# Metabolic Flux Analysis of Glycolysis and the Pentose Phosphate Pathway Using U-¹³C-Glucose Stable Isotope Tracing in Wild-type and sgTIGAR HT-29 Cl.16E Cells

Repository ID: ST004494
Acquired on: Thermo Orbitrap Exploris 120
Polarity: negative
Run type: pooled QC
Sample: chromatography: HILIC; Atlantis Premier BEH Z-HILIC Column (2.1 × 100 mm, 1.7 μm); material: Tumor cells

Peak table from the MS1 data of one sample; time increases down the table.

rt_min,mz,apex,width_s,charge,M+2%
1.08,118.927,2.2e4,5,-,-
1.09,134.895,2.8e5,7,-,-
1.09,86.000,1.5e5,8,-,-
1.09,89.024,1.4e5,12,-,-
1.09,88.040,1.4e5,5,-,-
1.10,139.076,1.9e5,5,1,-
1.10,118.051,3.4e4,3,-,-
1.10,87.045,2.9e4,14,-,-
1.10,83.050,2.5e4,5,-,-
1.10,91.030,8.4e4,9,-,-
1.10,132.868,3.8e4,42,-,-
1.11,74.025,7.2e4,21,-,-
1.12,96.020,1.4e5,8,-,-
1.12,80.002,1.2e5,10,-,-
1.12,102.064,1.0e5,4,1,-
1.12,123.902,9.2e4,3,-,-
1.12,135.045,7.1e4,8,-,-
1.12,104.013,6.2e4,14,-,-
1.12,145.087,4.3e4,13,1,-
1.13,130.087,1.0e5,15,-,-
1.13,118.016,7.2e4,2,-,-
1.13,85.029,4.4e4,6,1,-
1.14,109.016,5.5e4,2,-,-
1.14,118.993,3.8e4,8,-,-
1.16,88.040,1.4e5,3,-,-
1.16,86.000,1.3e5,2,1,-
1.16,98.949,1.2e5,8,-,-
1.16,115.040,8.1e4,3,1,-
1.16,111.020,5.6e4,7,-,-
1.17,83.025,8.4e4,18,-,-
1.17,143.916,6.8e4,20,-,-
1.17,79.018,3.6e4,27,-,-
1.18,131.071,8.9e4,5,-,-
1.18,123.902,8.7e4,13,-,-
1.18,92.013,3.9e4,12,-,-
1.18,88.040,1.3e5,3,-,-
1.18,92.025,8.4e4,26,-,-
1.18,106.041,3.7e4,51,-,-
1.18,112.999,3.3e4,3,-,-
1.18,118.927,2.5e4,10,-,-
1.19,96.020,1.3e5,3,-,-
1.19,119.017,1.1e5,25,-,-
1.19,75.009,2.7e4,49,-,-
1.20,86.000,1.3e5,3,-,-
1.20,80.002,1.2e5,5,-,-
1.20,117.929,9.2e4,3,-,-
1.20,119.976,4.8e4,9,-,-
1.20,112.923,4.8e4,5,-,-
1.20,85.029,4.2e4,5,-,-
1.21,128.072,1.4e5,5,1,-
1.21,145.027,7.7e4,9,-,-
1.21,121.944,3.1e4,60,-,-
1.22,98.949,1.1e5,10,-,-
1.22,131.071,1.1e5,8,1,-
1.22,114.056,9.4e4,11,-,-
1.22,92.025,8.0e4,2,-,-
1.22,109.016,5.5e4,7,-,-
1.22,98.025,5.5e4,5,-,-
1.23,119.947,8.9e4,3,-,-
1.24,82.954,1.5e5,3,-,-
1.24,88.040,1.4e5,2,-,-
1.24,96.020,1.3e5,6,-,-
1.24,118.016,7.8e4,6,-,-
1.24,97.041,2.2e4,2,-,-
1.25,93.009,8.5e4,4,-,-
1.25,84.951,5.3e4,2,-,-
1.25,112.015,5.1e4,6,-,-
1.26,134.895,2.2e5,5,-,-
1.26,86.000,1.2e5,5,-,-
1.26,82.954,8.7e4,3,-,-
1.26,119.947,8.7e4,15,-,-
1.26,89.024,1.4e5,7,-,-
1.26,115.015,2.7e4,2,-,-
1.27,88.040,1.4e5,3,-,-
1.27,99.926,8.0e4,12,-,-
1.28,125.900,4.5e4,88,-,-
1.28,118.993,3.4e4,4,-,-
1.28,116.972,2.2e4,58,-,-
1.29,86.000,1.2e5,8,-,-
1.29,118.918,4.4e4,7,-,-
1.30,112.923,5.0e4,10,-,-
1.30,116.072,6.6e4,5,-,-
1.32,143.108,8.9e4,2,-,-
1.33,94.981,6.5e4,5,-,-
1.33,98.025,5.3e4,7,-,-
1.33,118.918,3.7e4,3,-,-
1.34,80.002,1.1e5,4,-,-
1.34,91.030,9.0e4,11,1,-
1.34,118.016,6.9e4,1,-,-
1.34,130.087,1.0e5,3,-,-
1.34,143.108,9.0e4,15,-,-
1.34,109.016,5.4e4,5,-,-
1.34,85.029,4.8e4,9,-,-
1.34,100.946,4.1e4,18,-,-
1.34,118.993,3.5e4,2,-,-
1.35,83.025,8.7e4,5,-,-
1.35,79.018,3.7e4,6,-,-
1.36,96.020,1.3e5,3,-,-
1.36,145.027,7.7e4,3,-,-
1.36,104.013,6.5e4,14,-,-
1.37,134.047,1.8e5,5,-,-
1.37,134.895,1.7e5,4,-,-
1.37,89.024,1.5e5,2,-,-
1.37,130.087,9.7e4,2,-,-
1.37,91.030,8.9e4,5,-,-
1.38,117.929,9.8e4,9,-,-
1.38,92.025,8.5e4,4,-,-
1.38,93.009,8.5e4,9,-,-
1.38,118.016,7.6e4,7,-,-
1.38,103.957,3.0e4,52,-,-
1.38,94.995,2.4e4,5,-,-
1.39,96.020,1.2e5,5,-,-
1.39,116.072,6.9e4,7,-,-
1.39,118.927,2.4e4,5,-,-
1.39,89.024,1.5e5,2,-,-
1.39,110.025,2.8e4,8,-,-
1.40,98.949,1.2e5,13,-,-
1.40,111.020,1.0e5,16,1,-
1.40,72.993,6.0e4,29,-,-
1.40,144.067,3.8e4,7,-,-
1.41,120.067,5.7e4,8,1,-
1.41,119.976,4.4e4,10,-,-
1.41,118.918,4.2e4,4,-,-
1.41,159.103,3.4e4,8,-,-
1.42,117.929,9.5e4,11,-,-
1.42,148.061,7.5e4,12,1,-
1.42,118.927,2.6e4,3,-,-
1.43,123.902,8.5e4,7,-,-
1.43,80.002,1.1e5,4,-,-
1.43,83.025,8.1e4,2,-,-
1.43,78.919,3.2e4,24,-,-
1.44,87.045,2.5e5,10,1,-
1.44,86.000,1.1e5,3,-,-
1.45,128.035,8.8e4,9,-,-
1.45,109.016,5.5e4,4,-,-
1.46,134.895,1.8e5,3,-,-
1.46,88.040,1.5e5,14,-,-
1.46,91.030,8.7e4,2,-,-
1.46,99.926,8.5e4,15,-,-
1.46,143.071,7.9e4,17,1,-
1.46,98.025,5.4e4,8,-,-
1.47,89.024,1.5e5,3,-,-
1.47,71.014,1.2e5,2,1,-
1.47,130.087,1.1e5,6,-,-
1.48,110.976,2.3e5,3,-,-
1.48,115.004,1.1e5,3,1,-
1.48,118.993,3.6e4,9,-,-
1.49,135.042,1.2e5,6,-,-
1.49,86.000,9.8e4,2,-,-
1.49,109.041,2.6e4,6,-,-
1.50,96.020,1.4e5,6,-,-
1.50,95.025,3.0e4,8,-,-
1.51,134.047,1.7e5,7,-,-
1.51,80.002,1.2e5,13,-,-
1.51,91.030,8.6e4,4,1,-
1.51,104.013,6.7e4,36,-,-
1.51,90.010,5.6e4,52,-,-
1.51,79.018,3.6e4,6,-,-
1.51,146.987,2.1e4,15,-,-
1.51,118.016,8.6e4,12,-,-
1.51,92.025,8.2e4,9,-,-
1.51,109.016,5.7e4,5,-,-
1.51,112.999,3.2e4,10,-,-
1.52,73.030,2.9e5,6,-,-
1.52,80.917,5.3e4,13,-,-
1.53,136.026,4.9e4,71,-,-
1.54,112.986,2.5e5,48,-,-
1.54,89.024,1.5e5,5,-,-
1.54,135.042,1.2e5,5,-,-
1.54,123.902,7.9e4,5,-,-
1.54,118.918,4.0e4,3,-,-
1.54,129.019,3.7e4,2,-,-
1.54,79.018,3.2e4,3,-,-
1.55,135.066,1.4e5,4,1,-
1.55,99.926,5.8e4,5,-,-
1.55,80.917,5.4e4,2,-,-
1.55,98.025,5.2e4,9,-,-
1.55,106.041,2.6e4,8,-,-
1.55,118.927,2.3e4,5,-,-
1.55,115.004,8.5e4,1,1,-
1.55,78.919,5.3e4,7,-,-
1.55,72.993,5.2e4,4,-,-
1.56,86.000,9.3e4,3,-,-
1.56,85.029,8.6e4,4,-,-
1.56,111.020,6.7e4,7,-,-
1.56,145.014,4.3e4,4,-,-
1.56,127.004,3.3e4,5,1,-
1.57,88.040,1.5e5,4,-,-
1.57,71.014,1.3e5,4,-,-
1.57,145.027,7.8e4,12,-,-
1.57,74.025,7.3e4,15,-,-
1.57,118.993,3.6e4,3,-,-
1.58,115.004,9.4e4,3,1,-
1.58,119.017,8.5e4,4,-,-
1.59,132.900,2.1e4,6,-,-
1.60,136.892,1.2e5,6,-,-
1.60,130.992,9.2e4,6,-,-
1.60,115.921,8.1e4,2,-,-
1.60,143.108,7.3e4,3,-,-
1.60,106.918,7.2e4,3,-,-
1.60,135.895,4.3e4,6,1,35
1.62,73.030,2.7e5,7,-,-
1.62,116.072,6.5e4,3,-,-
1.64,89.024,1.5e5,3,-,-
1.64,88.040,1.4e5,3,-,-
1.64,117.056,7.3e4,8,1,-
1.64,99.926,6.8e4,2,-,-
1.64,92.013,3.2e4,5,-,-
1.65,134.047,1.7e5,4,-,-
1.65,98.949,8.8e4,2,-,-
1.65,92.025,8.2e4,5,-,-
1.65,108.032,3.5e4,9,-,-
1.66,130.087,1.1e5,4,-,-
1.66,86.000,8.2e4,3,-,-
1.66,143.108,7.3e4,56,-,-
1.66,145.027,7.0e4,5,-,-
1.67,89.024,1.7e5,5,-,-
1.67,74.025,7.9e4,9,-,-
1.67,118.993,3.4e4,9,-,-
1.67,119.976,2.3e4,9,-,-
1.68,123.902,7.0e4,10,-,-
1.68,129.019,2.7e5,3,1,-
1.68,158.082,2.3e5,6,1,-
1.68,98.949,1.0e5,4,-,-
1.68,119.947,6.4e4,4,-,-
1.68,109.016,5.7e4,2,1,-
1.68,145.051,3.4e4,4,1,-
1.68,80.917,3.2e4,9,-,-
1.68,116.934,2.1e4,6,-,-
1.69,117.929,6.7e4,2,-,-
1.69,112.015,4.7e4,2,-,-
1.69,115.015,3.2e4,3,-,-
1.70,96.020,1.3e5,11,-,-
1.70,118.016,7.4e4,5,-,-
1.70,145.027,7.3e4,4,-,-
1.70,118.918,4.1e4,5,-,-
1.71,78.919,3.1e4,8,-,-
1.72,93.009,8.7e4,15,-,-
1.72,134.047,1.8e5,4,-,-
1.72,88.040,1.5e5,4,-,-
1.72,119.017,1.1e5,10,-,-
1.72,130.087,1.1e5,4,-,-
1.73,141.021,3.5e4,2,-,-
1.73,108.032,3.2e4,6,-,-
1.73,116.972,2.4e4,30,-,-
1.73,120.035,2.1e4,2,-,-
1.74,88.040,1.5e5,1,-,-
1.74,116.072,7.0e4,8,-,-
1.75,129.056,1.1e5,30,1,-
1.75,93.009,9.2e4,2,-,-
1.76,86.000,7.7e4,4,-,-
1.76,118.918,4.2e4,9,-,-
1.76,73.030,2.3e5,3,-,-
1.76,134.895,1.0e5,5,-,-
1.76,99.009,4.6e4,7,-,-
1.76,118.993,3.3e4,2,-,-
1.76,121.944,2.7e4,20,-,-
1.77,88.040,1.6e5,2,-,-
1.77,99.926,7.5e4,8,-,-
1.78,112.999,3.1e4,9,-,-
1.79,109.016,5.6e4,10,-,-
1.79,143.991,4.0e4,33,-,-
1.79,100.946,3.3e4,16,-,-
1.80,73.030,2.2e5,4,-,-
1.80,98.025,5.0e4,11,-,-
1.81,87.045,3.7e4,3,-,-
1.82,88.040,1.6e5,5,-,-
1.83,123.902,6.9e4,3,-,-
1.83,112.923,5.4e4,29,-,-
1.83,90.010,5.1e4,2,-,-
1.83,118.993,3.6e4,4,-,-
1.83,147.066,2.5e4,8,-,-
1.83,109.041,2.1e4,18,-,-
1.84,98.949,9.0e4,11,-,-
1.84,91.030,8.7e4,38,-,-
1.84,92.025,8.6e4,9,-,-
1.84,86.000,7.6e4,5,-,-
1.84,145.027,7.4e4,11,-,-
1.84,80.965,2.4e4,2,-,-
1.85,134.895,1.0e5,2,-,-
1.85,93.009,9.5e4,7,-,-
1.85,143.916,9.3e4,17,-,-
1.85,74.025,7.6e4,4,-,-
1.85,144.103,6.0e4,3,-,-
1.85,96.020,1.3e5,5,-,-
1.85,80.002,1.2e5,12,-,-
1.85,152.024,2.2e4,4,-,-
1.86,89.024,1.9e5,5,-,-
1.86,134.047,1.8e5,10,-,-
1.86,136.007,1.6e5,4,-,-
1.86,72.993,3.8e4,16,-,-
1.86,80.965,3.5e4,3,-,-
1.86,75.009,2.9e4,9,-,-
1.86,108.020,2.8e4,5,-,-
1.87,84.991,1.5e5,15,-,-
1.88,88.040,1.6e5,2,-,-
1.88,135.042,1.2e5,2,-,-
1.88,99.926,9.6e4,6,-,-
1.88,92.025,8.8e4,2,-,-
1.88,144.103,8.3e4,2,1,2
1.88,118.016,7.8e4,6,-,-
1.88,136.026,4.7e4,10,-,-
1.88,79.018,3.4e4,19,-,-
1.88,95.025,2.6e4,5,-,-
1.89,73.030,2.1e5,7,-,-
1.89,83.025,9.0e4,14,-,-
1.89,112.015,4.9e4,9,1,-
1.89,96.020,1.3e5,2,-,-
1.89,134.895,1.0e5,5,-,-
1.89,109.016,5.5e4,5,-,-
1.89,97.030,3.4e4,4,-,-
1.90,135.042,1.1e5,6,-,-
1.90,143.916,1.1e5,2,1,-
1.90,144.103,8.1e4,3,1,-
1.90,92.025,8.1e4,5,-,-
1.91,87.045,1.4e5,8,1,-
1.91,116.072,8.3e4,10,-,-
1.91,86.000,6.4e4,5,-,-
1.91,80.917,3.6e4,5,-,-
1.92,123.902,6.8e4,8,-,-
1.92,118.016,6.5e4,1,-,-
1.92,119.947,5.4e4,7,-,-
1.92,138.056,2.7e4,6,1,-
1.93,90.010,5.5e4,13,-,-
1.94,89.024,2.0e5,4,-,-
1.94,134.047,1.8e5,4,-,-
1.94,143.916,1.1e5,2,-,-
1.94,71.014,3.1e4,6,1,-
1.94,118.051,2.1e4,23,-,-
1.94,99.926,1.0e5,5,-,-
1.94,96.009,3.6e4,8,-,-
1.94,118.993,3.4e4,6,-,-
1.94,95.025,2.7e4,12,-,-
1.95,117.056,1.9e5,3,1,-
1.95,93.009,9.8e4,6,-,-
1.95,116.072,8.7e4,2,-,-
1.95,119.017,8.6e4,3,-,-
1.95,80.917,3.3e4,6,-,-
1.95,158.082,2.4e4,6,-,-
1.96,89.024,2.2e5,5,-,-
1.96,88.040,1.8e5,4,-,-
1.96,85.029,3.7e4,9,-,-
1.97,126.031,6.3e4,22,-,-
1.97,145.087,2.2e4,7,-,-
1.98,134.895,1.0e5,4,-,-
1.98,74.025,8.9e4,3,-,-
1.98,112.015,4.8e4,8,-,-
1.98,134.047,1.9e5,14,-,-
1.98,130.087,1.3e5,17,-,-
1.98,86.000,6.2e4,17,-,-
1.98,112.922,5.7e4,7,-,-
1.98,98.025,5.2e4,4,-,-
1.98,109.016,5.1e4,3,-,-
1.98,100.946,2.8e4,12,-,-
1.99,135.042,1.1e5,6,-,-
1.99,123.902,6.4e4,6,-,-
1.99,87.009,3.7e4,8,-,-
2.00,145.027,7.3e4,3,-,-
2.01,98.949,8.5e4,10,-,-
2.01,141.011,2.1e4,3,-,-
2.02,88.040,1.8e5,3,-,-
2.02,93.009,9.4e4,8,-,-
2.03,84.045,5.8e4,5,-,-
2.03,136.026,3.9e4,7,1,-
2.04,134.895,9.9e4,3,-,-
2.04,104.013,5.9e4,7,-,-
2.04,75.009,3.6e4,14,-,-
2.04,118.993,3.6e4,6,-,-
2.05,88.040,1.8e5,2,-,-
2.05,79.018,3.1e4,9,-,-
2.06,89.024,2.2e5,2,-,-
2.06,98.025,1.1e5,5,-,-
2.06,80.917,3.7e4,3,-,-
2.07,116.072,7.8e4,5,-,-
2.08,141.011,2.2e4,6,-,-
2.08,83.025,8.8e4,3,-,-
2.08,74.025,8.3e4,8,-,-
2.08,118.016,7.0e4,3,-,-
2.09,99.926,1.0e5,10,-,-
2.10,130.087,1.3e5,6,-,-
2.10,149.987,3.7e4,4,-,-
2.11,118.918,4.5e4,13,-,-
2.11,71.014,3.1e4,2,-,-
2.12,134.895,1.1e5,3,-,-
2.12,83.025,8.4e4,2,-,-
2.12,92.025,8.4e4,5,-,-
2.12,118.016,7.4e4,6,-,-
2.12,121.051,2.2e4,4,-,-
2.12,89.024,2.4e5,4,-,-
2.13,80.002,1.1e5,6,-,-
2.13,99.926,1.0e5,6,-,-
2.13,96.009,3.1e4,8,-,-
2.13,103.040,2.2e4,4,-,-
2.14,111.020,9.7e4,28,-,-
2.15,89.024,2.4e5,2,-,-
2.15,137.036,1.5e5,4,1,3
2.15,83.025,8.9e4,2,-,-
2.15,93.046,6.2e4,4,1,-
2.16,109.016,5.5e4,3,-,-
2.17,86.025,2.0e5,2,1,-
